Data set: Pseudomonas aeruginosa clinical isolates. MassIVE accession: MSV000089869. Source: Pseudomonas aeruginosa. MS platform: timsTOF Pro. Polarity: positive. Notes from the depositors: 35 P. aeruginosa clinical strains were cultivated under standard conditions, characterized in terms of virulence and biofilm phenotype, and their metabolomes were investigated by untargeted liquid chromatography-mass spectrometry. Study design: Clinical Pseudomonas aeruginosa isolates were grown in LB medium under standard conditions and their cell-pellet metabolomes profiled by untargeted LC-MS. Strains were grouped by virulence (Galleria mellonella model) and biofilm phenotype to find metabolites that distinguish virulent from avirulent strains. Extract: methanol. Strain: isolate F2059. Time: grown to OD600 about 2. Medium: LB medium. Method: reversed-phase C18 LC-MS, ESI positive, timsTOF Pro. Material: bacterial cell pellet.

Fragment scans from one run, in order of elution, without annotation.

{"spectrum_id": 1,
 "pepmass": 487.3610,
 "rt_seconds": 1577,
 "moz": [487.3612,165.1134,81.0183,194.1169,90.9777,238.1014,221.1193,210.1127,372.2699,86.0955,94.0258,150.0875,237.1516,371.3515,95.0845,177.0614,205.0882,284.9916,170.1163,402.2214,485.3974,158.9643],
 "h": [100.0,10.6,9.9,7.2,5.6,5.5,5.4,4.5,4.4,4.3,4.3,4.2,4.2,4.2,4.1,3.9,3.9,3.9,3.7,3.7,3.7,3.6]}

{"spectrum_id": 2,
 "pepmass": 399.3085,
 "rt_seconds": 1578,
 "moz": [399.3080,81.0173,194.1214,101.0730,129.0049,94.0278,383.2064,318.2156,382.3462,119.0706,265.1038,369.2429,82.0232,279.1949,371.2134,130.0096],
 "h": [100.0,12.7,7.2,6.9,6.6,6.0,5.3,5.0,4.8,4.7,4.5,3.5,2.6,2.6,2.5,2.2]}

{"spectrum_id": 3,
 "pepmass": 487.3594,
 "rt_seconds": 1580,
 "moz": [487.3596,194.1160,165.1130,81.0181,90.9753,158.9631,149.0178,293.1358,164.1030,166.1129,102.1298,150.0882,151.0872,216.9214,107.0755,86.0984,485.3777,217.0447,137.0572,174.9429,445.3390,350.2388],
 "h": [100.0,31.3,16.3,9.3,7.8,7.6,7.0,6.9,6.4,6.4,5.7,5.2,5.2,5.2,5.1,4.9,4.9,4.5,4.3,4.3,4.2,4.0]}

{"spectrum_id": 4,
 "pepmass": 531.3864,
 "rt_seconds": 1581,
 "moz": [531.3865,90.9761,158.9643,204.0834,308.2395,203.0812,262.1592,463.4198,143.0884,226.1593,196.0728,432.3620,457.3649,198.1281,210.1281,336.2708,485.3745,501.3277,186.0479,432.2462,107.0481,446.3708],
 "h": [100.0,10.9,8.4,4.6,4.6,4.1,4.1,3.9,3.8,3.7,3.6,3.6,3.6,3.5,3.5,3.5,3.5,3.4,3.3,3.3,3.1,3.1]}

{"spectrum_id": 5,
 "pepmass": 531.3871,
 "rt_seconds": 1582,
 "moz": [531.3873,90.9770,224.1424,226.9515,58.9940,280.2015,529.4606,276.1761,278.1828,221.1200,223.1317,273.1350,261.0739,425.2610,62.9817,274.1592,185.1232,208.1112,260.1289,258.9634,265.1867,395.2148],
 "h": [100.0,13.2,9.5,8.9,6.2,6.0,5.6,4.7,4.6,4.1,4.1,4.1,4.0,3.8,3.7,3.6,3.3,3.3,3.3,3.2,3.2,3.2]}

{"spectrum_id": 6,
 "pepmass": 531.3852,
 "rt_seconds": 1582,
 "moz": [531.3867,172.1104,226.9534,364.2155,197.1318,469.7852,134.0972,201.0500,347.2571,348.1680,191.0662,238.1599,160.1125,258.9539,271.1519,380.1784,90.9783,158.9633,260.2317,529.3600,173.1092,212.1412],
 "h": [100.0,6.1,6.0,5.7,5.2,4.9,4.6,4.6,4.6,4.6,4.4,4.3,4.2,4.1,4.1,4.1,4.0,4.0,4.0,4.0,3.7,3.7]}

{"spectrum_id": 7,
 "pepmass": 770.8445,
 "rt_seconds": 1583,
 "moz": [226.9527,90.9772,158.9664,362.9250,769.0801,430.9160,179.0013,294.9391,768.7299,57.0680,156.9560,162.0517,442.3020,195.0082,768.5735,301.2060,119.9971,145.0862,182.9973,488.2657,444.3547,702.5282],
 "h": [100.0,35.5,26.0,17.9,15.5,15.2,12.8,11.7,11.4,9.1,8.6,7.8,7.8,7.6,7.1,6.7,6.5,6.5,6.5,6.5,6.0,5.9]}

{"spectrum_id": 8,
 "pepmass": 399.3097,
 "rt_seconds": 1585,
 "moz": [399.3090,81.0188,101.0723,184.1098,156.9556,142.0669,201.0230,226.1586,226.1284,297.2859,108.0408,369.2340,210.1123,198.1254,179.0417,264.0858,366.2163,199.0711,194.1197,331.1149,296.1056,301.1657],
 "h": [100.0,11.4,9.7,9.2,8.1,5.9,5.9,5.9,5.8,5.8,5.1,5.1,4.6,4.5,4.3,4.3,4.3,4.1,4.0,3.6,3.1,3.1]}

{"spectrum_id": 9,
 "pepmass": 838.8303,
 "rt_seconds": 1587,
 "moz": [226.9509,90.9773,362.9277,430.9190,158.9630,227.9568,228.9557,566.8814,836.7828,174.1301,59.0479,311.3286,299.1091,194.1158,282.2247,188.1428,139.0728,162.0520,372.1759,370.2363,223.0802,341.3466],
 "h": [100.0,45.0,41.3,35.7,25.3,24.0,17.3,15.2,15.2,12.9,11.1,11.1,10.6,10.1,9.3,9.0,8.8,8.5,8.5,8.3,8.0,8.0]}

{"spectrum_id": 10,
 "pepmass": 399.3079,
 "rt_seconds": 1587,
 "moz": [399.3080,81.0186,94.0265,87.0254,194.1162,95.0326,236.1230,196.1212,263.1518,265.1390,158.9639,150.0909,168.0818,174.1268,263.0893,311.1270,90.9747,156.9548,210.1114,287.1351,301.1328,149.1363],
 "h": [100.0,24.9,10.3,6.2,6.1,4.7,4.7,4.4,4.3,4.3,4.2,3.9,3.9,3.9,3.9,3.7,3.5,3.5,3.5,3.5,3.5,3.0]}

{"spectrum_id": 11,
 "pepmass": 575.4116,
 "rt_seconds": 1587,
 "moz": [575.4120,474.4158,319.6626,573.5145,184.1168,81.0300,158.0935,533.4918,302.0166,395.2558,140.0451,214.1585,157.0888,264.1727,308.2372,182.0932,210.1235,573.4720,132.9864,573.4296,302.0583,424.3083],
 "h": [100.0,10.7,10.5,9.1,8.4,7.6,7.2,6.5,6.2,6.0,5.9,5.3,5.2,5.2,5.2,5.0,5.0,5.0,4.8,4.8,4.7,4.7]}

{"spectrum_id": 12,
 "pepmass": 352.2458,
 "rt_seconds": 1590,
 "moz": [81.0182,194.1145,94.0264,90.9769,226.9469,165.1125,95.0384,98.9827,323.1545,94.0462,195.1190,150.0883,210.1065,157.0902,174.0261,179.0677,200.1073,218.0034,239.0282,252.0848,148.9660,192.1140],
 "h": [100.0,63.1,32.4,11.8,8.5,8.1,7.8,7.8,7.8,7.0,6.8,6.6,6.6,6.1,6.0,5.8,5.6,5.3,5.1,5.0,4.8,4.8]}

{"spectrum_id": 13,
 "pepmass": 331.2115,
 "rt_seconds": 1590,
 "moz": [331.2113,158.0949,157.0851,246.1241,194.0285,285.1385,106.0740,172.1126,194.1175,103.0664,128.9531,99.0788,301.1679,286.1481,284.2619,274.1690,315.1925,238.1600,262.0101,231.1112,299.1652],
 "h": [100.0,15.7,12.5,10.9,7.8,7.2,6.8,6.6,6.0,5.8,5.8,5.6,5.6,5.4,5.2,4.8,4.8,4.4,4.2,3.6,3.2]}

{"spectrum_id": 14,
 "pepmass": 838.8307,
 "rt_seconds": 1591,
 "moz": [90.9767,226.9514,362.9254,158.9627,430.9123,294.9395,498.9077,610.4065,128.9555,387.1879,97.0240,357.2328,803.0752,651.9741,806.0846,156.9573,174.1394,225.0811,309.1676,333.1372,393.9668,59.0490],
 "h": [100.0,39.1,29.7,14.5,12.1,12.0,7.9,7.0,6.5,5.9,5.8,5.8,5.2,5.1,5.1,4.9,4.8,4.6,4.6,4.6,4.5,4.4]}

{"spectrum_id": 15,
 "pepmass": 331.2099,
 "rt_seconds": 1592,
 "moz": [331.2130,95.0475,86.0984,158.0957,171.1075,101.0701,258.1205,274.1277,195.1041,285.1318,194.1158,189.0726,199.1285,289.1338,315.1812,246.1359,233.1143,62.9798,208.1135,134.0971,261.1504,301.1718],
 "h": [100.0,10.4,9.7,9.7,8.8,8.4,8.4,8.4,7.5,7.5,7.3,6.4,6.4,6.4,6.2,5.9,5.3,4.6,4.6,4.4,4.2,3.3]}

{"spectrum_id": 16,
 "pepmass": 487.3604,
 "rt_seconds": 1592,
 "moz": [487.3595,194.1144,165.1120,81.0186,80.9510,90.9760,301.2817,158.9624,226.9513,264.1748,360.2721,108.0398,147.0009,191.1010,204.1732,210.1083,215.0682,106.0650,272.1416,123.0415,172.0486,223.1030],
 "h": [100.0,12.9,11.6,10.8,8.3,7.8,7.2,5.8,5.7,5.3,5.3,5.2,5.1,5.1,5.1,4.7,4.7,4.4,4.4,4.3,4.3,4.3]}

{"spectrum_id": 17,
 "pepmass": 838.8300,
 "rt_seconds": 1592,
 "moz": [90.9759,226.9532,430.9133,158.9650,362.9272,294.9361,747.8130,132.0780,162.0498,148.1141,536.3555,304.9575,224.9424,816.0558,643.5262,174.1297,402.2193,204.0854,91.9805,361.1245,292.9268,389.2001],
 "h": [100.0,93.8,39.4,33.7,32.7,18.8,14.1,11.9,10.2,9.9,9.4,8.9,8.7,8.7,8.4,8.2,7.9,7.7,7.4,7.4,7.2,7.2]}

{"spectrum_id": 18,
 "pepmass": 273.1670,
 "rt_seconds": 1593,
 "moz": [273.1666,159.0686,172.9890,183.0077,102.1284,167.9720,216.0760,145.0503,103.0153,179.1053,131.9622,144.0854],
 "h": [100.0,15.0,5.6,5.6,5.2,4.9,4.5,4.3,3.5,3.2,3.0,2.9]}

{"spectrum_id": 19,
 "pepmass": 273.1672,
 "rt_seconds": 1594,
 "moz": [273.1687,163.1088,159.0831,231.1216,55.0537,152.0479,146.0544,189.1134,62.9286,140.0490,85.0395,181.0057,148.9898,121.9659,162.9928],
 "h": [100.0,9.1,8.9,7.5,6.6,6.6,6.4,6.4,5.8,5.8,5.5,4.9,4.7,3.3,2.7]}

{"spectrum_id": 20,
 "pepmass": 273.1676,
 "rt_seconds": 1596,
 "moz": [273.1696,161.0181,144.0802,121.0472,205.0091,171.1020,147.0011,145.0894,135.9561,141.0704,215.0843,172.0774,192.0775],
 "h": [100.0,9.6,7.5,7.3,7.1,6.7,5.3,5.1,4.1,4.1,3.9,3.7,3.7]}

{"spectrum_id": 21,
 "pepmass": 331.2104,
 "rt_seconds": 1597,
 "moz": [331.2113,171.1039,301.1724,67.0533,184.1143,300.1608,117.0678,157.0853,107.0821,170.0955,80.9725,102.1269,285.1344,299.1555,175.0635,194.1173,71.0492,134.1003,156.9567,291.1863,302.1745,317.0984],
 "h": [100.0,7.7,7.7,7.2,6.8,6.8,6.6,6.5,6.0,6.0,5.8,5.8,5.8,5.8,5.6,5.6,5.5,5.3,5.3,5.3,5.3,5.3]}

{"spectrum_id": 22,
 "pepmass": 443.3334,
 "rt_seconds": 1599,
 "moz": [443.3333,137.0753,90.9792,182.0999,119.0836,191.0775,117.0962,337.1304,89.0234,170.9706,204.0836,179.1781,174.1287,302.1971,257.1410,301.1791,355.2122,299.2238,331.0951,171.9542,239.0290,327.0770],
 "h": [100.0,10.4,8.9,7.4,6.5,6.5,6.1,6.1,5.7,5.7,5.4,5.0,4.6,4.6,4.4,4.4,4.4,4.3,4.1,3.9,3.9,3.7]}

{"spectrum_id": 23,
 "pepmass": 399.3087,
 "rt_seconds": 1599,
 "moz": [399.3079,81.0179,90.9764,132.0795,101.0702,367.1825,330.1365,301.1949,151.0933,158.9626,158.0947,251.1425,150.0889,213.0089,59.0483,194.1130,134.1039,263.1268,157.0887,383.1734,197.9721,383.2649],
 "h": [100.0,13.1,13.1,8.3,6.2,5.5,5.4,5.0,4.9,4.9,4.7,4.7,4.5,4.5,3.7,3.6,3.1,2.9,2.8,2.8,2.6,2.4]}

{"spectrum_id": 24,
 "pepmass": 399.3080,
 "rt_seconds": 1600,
 "moz": [399.3093,81.0181,95.0323,158.9665,60.0641,94.0266,184.1120,239.1620,167.1185,194.1157,90.9790,144.0796,84.9127,384.2114,283.1362,106.0674,108.0429,192.1037,165.1148,236.1397,190.0210,258.2050],
 "h": [100.0,20.5,9.7,8.5,8.2,6.8,6.8,5.7,5.4,5.4,5.2,5.2,4.9,4.9,4.7,4.2,4.2,3.8,3.6,3.6,3.5,3.5]}

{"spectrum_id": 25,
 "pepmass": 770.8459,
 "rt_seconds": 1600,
 "moz": [226.9518,90.9769,768.5667,769.0590,769.0792,768.7361,179.0013,158.9627,362.9282,430.9157,294.9414,72.0879,725.8217,152.0811,340.1837,175.1298,132.0021,123.0398,768.0261,298.1611,93.0321,506.3052],
 "h": [100.0,92.2,32.7,18.2,17.7,13.5,13.4,13.0,11.4,9.9,8.6,7.3,6.8,6.0,5.9,5.7,5.5,5.4,5.4,5.2,5.0,5.0]}

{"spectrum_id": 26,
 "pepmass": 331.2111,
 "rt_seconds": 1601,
 "moz": [331.2115,301.1710,109.1011,174.1317,129.0672,315.1851,285.1371,62.9807,194.1160,121.0282,142.0662,218.9953,256.2721,258.1346,79.0528,168.0817,229.1741,132.9890,238.1625,198.1254,230.1119,156.9535],
 "h": [100.0,12.2,10.9,10.9,10.0,9.6,8.9,8.5,8.3,8.0,8.0,7.6,7.6,7.4,7.0,7.0,6.7,6.3,6.3,6.1,5.9,5.7]}

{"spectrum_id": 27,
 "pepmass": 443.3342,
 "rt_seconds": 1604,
 "moz": [443.3332,200.1047,335.2162,73.0756,134.1004,158.9646,414.2801,130.0665,205.1081,210.1092,398.2865,101.0747,148.1106,279.1982,276.1398,331.2166,158.0999,314.1609,380.1972,387.1847,309.1319,309.1734],
 "h": [100.0,6.9,6.5,6.2,6.2,6.2,6.2,6.0,5.6,5.5,5.5,5.1,5.1,5.1,4.9,4.9,4.8,3.5,3.5,3.5,3.3,3.2]}

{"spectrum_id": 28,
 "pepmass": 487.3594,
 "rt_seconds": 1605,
 "moz": [487.3602,194.1132,165.1130,226.9511,90.9764,485.3961,165.1304,306.2369,145.0878,158.9637,134.0955,208.1172,314.1805,447.3493,210.1283,217.0911,443.7206,485.8415,225.1470,64.9762,198.1251,176.0677],
 "h": [100.0,21.7,17.8,10.7,9.4,6.0,5.7,5.2,4.9,4.7,4.3,4.3,4.3,4.3,4.0,4.0,4.0,3.9,3.8,3.4,3.4,3.2]}

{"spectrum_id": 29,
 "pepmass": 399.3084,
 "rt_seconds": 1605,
 "moz": [399.3088,81.0187,69.0433,94.0253,71.0867,161.1195,175.0330,69.0712,85.9995,86.0982,90.9764,337.1705,216.0783,308.1023,279.1580,210.1118,226.9537,95.0842,328.2096,95.0279,171.1064,165.1161],
 "h": [100.0,18.1,15.3,12.8,7.6,7.6,7.1,6.9,6.9,6.5,6.3,5.8,5.2,5.2,5.0,4.9,4.9,4.7,4.6,4.4,4.4,4.3]}

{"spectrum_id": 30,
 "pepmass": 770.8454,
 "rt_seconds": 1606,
 "moz": [226.9512,90.9769,768.5739,362.9256,430.9124,179.0029,158.9634,292.9259,768.7410,297.2176,129.9894,747.1851,769.0677,464.3330,98.0336,195.0091,71.0840,99.0808,300.1510,519.4760,605.0316,119.0086],
 "h": [100.0,76.9,38.9,28.2,27.2,18.9,17.7,14.6,13.8,11.2,11.0,10.3,10.0,9.5,9.1,9.1,8.8,8.8,8.1,8.1,7.9,7.6]}

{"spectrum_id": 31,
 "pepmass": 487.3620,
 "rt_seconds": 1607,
 "moz": [487.3609,81.0186,165.1142,90.9783,149.0182,194.1147,226.9483,197.0770,94.0267,144.1006,271.0970,158.9627,161.1149,219.0833,189.1027,216.9209,210.1138,350.9962,150.0898,250.1598,442.2064,329.0978],
 "h": [100.0,15.7,12.7,10.5,7.5,7.3,7.1,6.5,6.2,5.9,5.8,5.3,5.3,5.3,4.6,4.3,4.1,4.1,4.0,4.0,3.8,3.7]}

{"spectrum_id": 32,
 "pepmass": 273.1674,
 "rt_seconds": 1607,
 "moz": [273.1674,172.9898,167.9722,160.0712,159.0660,228.0771,214.0969,132.0792,158.1019,174.9903,220.0887,190.9998],
 "h": [100.0,12.7,12.4,11.1,10.9,9.4,9.1,7.3,6.6,5.6,5.3,4.8]}

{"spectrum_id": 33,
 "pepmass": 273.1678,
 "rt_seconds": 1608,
 "moz": [273.1668,62.9284,103.9541,85.0415,120.0800,172.0739,64.9274,130.0661,189.1128,254.2476,172.9877,186.0236],
 "h": [100.0,22.8,11.4,11.1,9.1,9.1,8.9,7.8,5.8,5.3,4.8,3.5]}

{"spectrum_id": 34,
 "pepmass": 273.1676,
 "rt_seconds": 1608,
 "moz": [273.1679,121.9661,227.0266,159.0675,172.9883,105.0325,147.0067,259.1412,171.0920],
 "h": [100.0,9.4,7.9,6.9,5.4,5.2,5.2,4.6,3.5]}

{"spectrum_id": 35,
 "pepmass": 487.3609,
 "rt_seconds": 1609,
 "moz": [487.3604,165.1143,194.1147,81.0184,191.0859,94.0266,81.0707,90.9753,170.1241,284.9912,216.9320,305.0990,211.1143,234.1260,283.1131,158.9639,174.1269,440.1458,402.3719,471.2946,226.9519,485.4020],
 "h": [100.0,15.5,12.8,10.2,9.2,7.9,7.1,5.8,5.4,4.9,4.7,4.2,4.0,3.8,3.8,3.5,3.5,3.5,3.3,3.3,3.2,3.2]}

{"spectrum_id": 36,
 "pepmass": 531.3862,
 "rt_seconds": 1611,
 "moz": [531.3848,90.9766,85.9966,158.9674,143.0737,201.1474,189.0634,252.1747,209.1071,290.1892,327.1170,419.3569,457.2209,101.0760,433.3654,158.1000,184.1120,226.9513,529.4321,211.1374,224.1458,204.0830],
 "h": [100.0,11.8,6.6,6.4,6.1,6.1,5.8,5.6,5.3,5.2,5.2,5.0,5.0,4.9,4.9,4.6,4.6,4.6,4.3,4.1,4.1,3.8]}

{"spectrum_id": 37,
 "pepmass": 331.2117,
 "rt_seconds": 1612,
 "moz": [331.2127,301.1725,250.0955,286.1489,147.0031,238.1592,299.1555,155.1070,171.1055,174.1235,91.0526,296.3249,144.0801,223.1338,208.1151,219.1067,222.1330,302.1714,300.1573,169.1600,185.1098,115.0528],
 "h": [100.0,17.1,13.8,13.4,13.1,11.8,11.5,10.8,9.8,9.8,9.2,8.9,8.5,8.5,7.9,7.9,7.9,7.2,6.2,5.9,5.6,5.2]}

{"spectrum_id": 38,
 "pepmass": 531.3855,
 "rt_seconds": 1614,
 "moz": [531.3851,90.9768,418.3499,46.0354,467.3186,228.1760,266.1169,413.2621,258.0749,171.1028,320.2454,444.4098,226.9510,177.0741,489.3257,202.0822,368.3376,158.9636,191.0295,203.0777,238.1045,327.1488],
 "h": [100.0,11.0,8.0,7.2,6.7,6.2,6.2,6.1,5.9,5.6,5.6,5.4,5.3,5.0,5.0,4.8,4.8,4.5,4.5,4.5,4.5,4.5]}

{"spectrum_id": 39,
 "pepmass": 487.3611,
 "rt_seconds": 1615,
 "moz": [487.3616,194.1174,80.9477,165.1143,81.0202,216.9233,150.0909,453.2914,73.0272,102.0968,95.0354,158.9686,245.1171,133.1058,262.1565,176.0600,358.1438,442.3542,101.0700,90.9776,300.1728,448.3694],
 "h": [100.0,20.3,15.0,14.9,7.3,6.6,5.4,5.1,5.0,4.8,4.5,4.4,4.2,4.0,4.0,3.9,3.7,3.7,3.6,3.5,3.5,3.5]}

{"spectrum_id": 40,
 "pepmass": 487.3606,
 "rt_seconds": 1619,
 "moz": [487.3599,165.1118,194.1166,81.0192,90.9753,62.9792,210.1087,164.1026,362.2805,122.0555,134.0948,226.9515,95.0870,290.1892,162.1254,216.9188,430.3369,177.0904,158.9624,176.0646,359.2592,106.0663],
 "h": [100.0,27.4,22.9,20.0,17.0,8.5,7.8,6.9,6.1,6.0,5.5,5.2,5.1,5.1,4.8,4.8,4.5,4.3,4.2,4.2,4.2,4.0]}

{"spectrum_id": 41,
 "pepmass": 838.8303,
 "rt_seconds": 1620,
 "moz": [226.9512,90.9766,362.9305,430.9105,91.9798,158.9604,836.6136,498.9015,174.1260,458.3805,162.0495,224.9425,96.0555,99.1180,425.3182,203.0726,215.1482,379.3176,173.0981,292.9298,369.2280,507.4212],
 "h": [100.0,88.3,32.8,25.3,18.5,16.6,11.5,11.1,9.6,8.9,8.5,8.1,7.9,7.9,7.9,7.4,7.2,7.2,6.6,6.2,6.2,6.0]}

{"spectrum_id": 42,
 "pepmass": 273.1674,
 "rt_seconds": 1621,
 "moz": [273.1681,55.0571,161.0950,186.1274,73.9547,143.0730,190.9988,211.1105,124.0867,131.9588,85.0399,131.0317,145.0217,175.0344,130.0644,215.0928,199.1344,226.1231,255.1249,123.0796,160.8509,89.9402],
 "h": [100.0,7.5,6.9,6.9,6.6,6.4,5.7,5.5,5.2,5.1,4.8,4.6,4.6,4.5,4.0,3.3,3.1,3.0,2.7,2.4,2.4,2.2]}

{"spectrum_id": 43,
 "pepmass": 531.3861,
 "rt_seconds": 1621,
 "moz": [531.3853,90.9756,158.9637,181.0901,413.2661,381.1415,243.1550,514.4333,413.1674,529.8570,95.0844,189.1040,311.1518,268.2055,278.1880,402.3135,488.4237,126.9729,174.1274,226.9518,282.1349,313.1921],
 "h": [100.0,28.1,16.5,8.1,7.4,6.4,5.9,5.7,5.5,5.5,5.3,5.3,5.3,5.2,5.2,5.2,5.2,5.0,5.0,5.0,5.0,4.8]}

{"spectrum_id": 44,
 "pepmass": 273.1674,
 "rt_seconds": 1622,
 "moz": [273.1690,159.0662,172.0776,215.0309,186.1230,174.9966,62.9293,205.0814,172.9868,159.1043,132.0690,137.1316,117.0589,169.0786,258.1276,233.1149,64.9259,173.0855,172.9712,155.1089,130.0644],
 "h": [100.0,17.5,14.8,11.2,10.8,10.3,9.8,9.6,9.3,9.1,8.9,8.6,8.4,7.4,7.4,6.2,6.0,5.7,5.5,5.0,4.5]}

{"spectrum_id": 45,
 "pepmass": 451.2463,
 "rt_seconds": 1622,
 "moz": [451.2461,90.9758,198.1259,97.1032,71.0469,106.9734,213.0544,60.0542,89.0624,101.0702,351.1890,120.0885,212.1455,257.1136,382.0635,171.1065,189.0551,158.9646,449.4027,224.9391,62.9817,106.0747],
 "h": [100.0,23.0,17.9,17.5,17.1,16.3,16.3,15.9,15.5,15.1,13.9,13.5,13.5,13.1,12.3,11.9,11.9,11.5,11.1,10.7,10.3,9.9]}

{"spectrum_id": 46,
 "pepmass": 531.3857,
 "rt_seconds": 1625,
 "moz": [531.3858,118.0639,158.9642,224.1426,529.5525,90.9757,82.0743,232.0894,251.1653,529.4548,261.1404,71.0828,244.2046,291.1106,408.3514,529.4331,264.1806,150.1280,185.0746,226.9522,236.1466,516.3436],
 "h": [100.0,10.9,10.6,10.4,8.1,8.0,7.5,7.0,7.0,7.0,6.8,6.6,6.3,6.1,6.1,6.1,6.0,5.8,5.6,5.6,5.6,5.6]}

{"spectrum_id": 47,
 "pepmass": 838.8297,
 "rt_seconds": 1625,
 "moz": [90.9771,226.9512,158.9640,362.9247,175.1319,59.0600,292.9401,294.9418,159.1181,836.7911,430.9133,240.1714,282.0835,307.1251,354.2059,544.4805,174.1268,242.9240,414.3151,184.9783,672.5377,162.0195],
 "h": [100.0,81.0,24.5,17.2,13.4,12.7,12.1,12.1,9.8,9.1,8.5,7.4,6.7,6.7,6.2,6.2,6.0,5.8,5.8,5.6,5.1,4.9]}

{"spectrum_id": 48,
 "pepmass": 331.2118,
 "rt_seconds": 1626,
 "moz": [331.2134,135.0697,239.1497,194.1153,158.0967,261.1492,70.0295,184.1122,212.1479,143.0767,183.0972,130.1307,144.0798,300.1635,302.1742,170.0989,315.1869,287.1563,59.0583,301.1755],
 "h": [100.0,12.3,10.9,8.6,8.4,6.8,6.6,6.6,6.4,6.2,5.7,5.5,5.5,5.5,4.9,4.7,4.7,3.9,3.1,3.1]}

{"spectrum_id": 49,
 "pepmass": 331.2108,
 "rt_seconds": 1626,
 "moz": [331.2124,134.0980,158.0965,299.1516,286.1446,128.9515,106.0727,194.1123,107.0724,144.0833,219.1068,140.0491,274.1530,273.1503,316.1815,301.1715,176.0386,111.0234,159.0991,174.1289,171.0980,259.1228],
 "h": [100.0,16.3,13.8,13.8,10.4,9.8,9.6,9.6,9.1,8.7,8.7,8.3,8.3,7.9,7.6,7.4,7.0,6.6,6.6,6.6,6.2,6.2]}

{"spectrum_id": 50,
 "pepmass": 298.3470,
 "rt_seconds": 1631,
 "moz": [298.3471,90.9757,74.0973,167.0753,92.9798,212.1045,143.0716,184.0741,165.0885,158.9626,162.0499,163.1470,219.2098],
 "h": [100.0,10.1,7.3,5.0,3.6,3.5,3.3,3.2,3.0,2.9,2.9,2.6,2.1]}

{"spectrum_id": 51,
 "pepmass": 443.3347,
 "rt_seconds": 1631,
 "moz": [443.3343,62.9810,70.0639,200.0850,59.0601,172.0346,274.1638,90.9788,102.0729,288.1727,331.1941,171.9726,158.9624,441.3061,101.0732,229.0475,314.2781,427.2442,70.0746,304.2101,104.9028],
 "h": [100.0,10.3,9.2,8.5,6.6,6.1,6.1,5.9,5.7,4.9,4.9,4.7,4.4,4.0,3.8,3.5,3.3,3.0,2.8,2.8,2.4]}

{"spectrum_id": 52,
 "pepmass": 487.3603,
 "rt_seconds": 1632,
 "moz": [487.3607,194.1167,165.1120,90.9770,210.1078,146.0598,80.9464,122.0573,221.1158,81.0185,217.0810,431.1928,102.1297,255.2119,145.9613,180.0939,222.1274,237.1524,193.1060,150.0879,174.1295,223.1358],
 "h": [100.0,22.1,11.9,10.7,8.0,7.5,6.7,6.7,5.8,5.6,5.2,5.1,5.0,4.8,4.7,4.7,4.7,4.7,4.6,4.2,4.0,3.9]}

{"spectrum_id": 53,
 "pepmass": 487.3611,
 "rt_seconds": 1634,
 "moz": [487.3604,81.0178,174.1260,216.9259,158.9616,106.0683,113.1332,165.1118,165.1181,150.0870,192.0995,317.1343,426.2981,209.1158,144.0782,147.0031,404.9709,282.9784,178.0069,335.2574,90.9749,379.1526],
 "h": [100.0,33.9,15.4,12.3,10.7,7.3,7.3,7.3,6.9,6.4,6.4,6.2,6.2,6.0,5.9,5.9,5.7,5.5,5.4,5.4,5.2,5.2]}

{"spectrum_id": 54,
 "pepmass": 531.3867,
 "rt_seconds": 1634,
 "moz": [531.3859,90.9768,414.2656,391.3206,158.9644,132.9870,307.2193,185.0666,134.0991,226.9507,415.3175,179.0547,161.0036,191.0148,178.0679,182.0975,444.3671,178.0761,210.1091,184.1116,292.1150,334.2529],
 "h": [100.0,9.5,6.6,6.3,6.2,6.0,5.9,5.8,5.4,5.2,5.2,4.9,4.8,4.8,4.7,4.7,4.5,4.4,4.4,4.3,4.3,4.3]}

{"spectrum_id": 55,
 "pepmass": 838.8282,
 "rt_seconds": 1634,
 "moz": [90.9767,226.9532,362.9262,430.9123,158.9631,294.9401,836.7825,431.9200,836.5791,156.9546,199.0931,85.1018,148.1109,385.1737,296.9879,210.1280,374.1737,498.9046,545.3542,638.5276,836.6072,380.3293],
 "h": [100.0,67.4,31.2,25.2,16.4,9.1,7.9,7.2,6.0,5.8,5.8,5.7,5.1,5.1,4.9,4.8,4.6,4.5,4.5,4.5,4.3,4.2]}

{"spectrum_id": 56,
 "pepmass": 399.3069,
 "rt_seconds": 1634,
 "moz": [399.3097,81.0188,194.1160,59.0590,102.0732,167.0756,95.0358,112.1242,214.1220,158.0964,199.1324,284.1419,323.1658,134.0983,311.1464,101.0701,182.1191,237.1255,156.1379,212.2005,333.1653,166.0618],
 "h": [100.0,15.0,10.3,8.2,7.4,6.4,6.0,6.0,6.0,5.8,5.2,5.2,5.2,5.0,5.0,4.8,4.8,4.8,4.3,4.1,4.0,3.6]}

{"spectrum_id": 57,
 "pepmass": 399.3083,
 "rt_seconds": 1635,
 "moz": [399.3075,90.9761,165.1124,95.0110,81.0201,59.0610,353.2361,222.1307,99.0292,355.1823,129.9876,263.0919,192.1038,236.1226,94.0275,222.1543,108.0415,268.1145,355.2208,225.0993,265.1122,286.2536],
 "h": [100.0,11.5,9.6,8.9,8.7,8.5,7.3,7.2,7.0,6.4,6.0,4.9,4.7,4.7,4.5,4.5,4.3,4.3,4.1,4.0,4.0,4.0]}

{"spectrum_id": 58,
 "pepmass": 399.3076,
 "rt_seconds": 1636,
 "moz": [399.3093,81.0193,226.9536,236.1303,313.1844,59.0600,122.0640,69.0687,369.8391,101.0733,136.0733,188.1444,211.1099,363.1849,333.1656,210.1080,106.9691,110.0995,350.1669],
 "h": [100.0,21.0,10.4,7.6,6.8,6.6,5.7,5.4,5.4,5.2,5.2,4.9,4.7,4.5,4.0,3.8,3.5,3.5,2.4]}

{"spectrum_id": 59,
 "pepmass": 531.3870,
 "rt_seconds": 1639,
 "moz": [531.3873,151.0964,203.0811,77.0071,247.1383,276.1786,322.2688,199.1326,219.0574,442.2514,253.1462,202.1562,324.1784,395.2466,312.1587,176.0662,390.3174,503.4414,374.1592,98.0957,223.1450,261.1073],
 "h": [100.0,8.5,7.7,6.6,6.4,6.4,6.4,6.0,5.7,5.7,5.5,5.4,5.2,5.2,5.1,5.0,4.8,4.8,4.7,4.5,4.5,4.5]}

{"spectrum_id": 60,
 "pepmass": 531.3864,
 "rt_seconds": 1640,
 "moz": [531.3856,158.9636,334.2475,89.0605,118.0667,236.1455,253.1112,132.9884,90.9759,159.1064,398.2094,205.1973,146.0974,117.0693,202.0887,182.0979,392.3294,402.3073,184.1080,224.1457,419.3513,174.1248],
 "h": [100.0,5.7,5.7,5.6,5.2,5.0,4.9,4.8,4.7,4.7,4.4,4.2,4.0,3.9,3.9,3.8,3.7,3.7,3.6,3.6,3.6,3.4]}

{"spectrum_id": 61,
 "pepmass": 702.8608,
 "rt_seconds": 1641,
 "moz": [226.9521,90.9770,158.9654,362.9260,430.9170,156.9551,89.0598,133.0855,294.9378,700.6799,292.9274,310.2490,162.0505,102.1286,121.1006,378.2964,226.9727,474.4094,700.5809,69.0699,185.1225,227.9538],
 "h": [100.0,60.2,17.6,16.4,7.0,6.0,5.2,4.2,3.6,3.6,3.3,3.0,2.6,2.5,2.3,2.3,2.2,2.2,2.2,2.2,2.1,2.1]}

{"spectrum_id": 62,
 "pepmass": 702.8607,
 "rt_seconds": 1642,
 "moz": [226.9516,90.9769,158.9641,430.9123,227.9558,294.9380,292.9287,224.9418,362.9250,700.6681,95.0846,57.0695,299.2641,379.1376,700.8096,635.5323,394.3491,284.2292,347.1800,450.4102,477.4420,159.9657],
 "h": [100.0,57.5,10.9,9.5,7.9,7.6,7.3,6.7,5.9,5.3,3.9,3.7,3.7,3.5,3.0,3.0,2.9,2.8,2.7,2.7,2.6,2.5]}

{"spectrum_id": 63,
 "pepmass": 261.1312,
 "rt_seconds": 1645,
 "moz": [261.1307,136.9217,56.9644,72.9347,148.9927,164.9253,199.9756,90.9760,98.9541,133.0534,147.0694,188.0696,175.0625,177.9506,174.9219],
 "h": [100.0,14.1,11.8,11.0,9.6,9.3,9.0,8.7,7.0,6.8,6.8,5.9,5.6,5.6,4.2]}
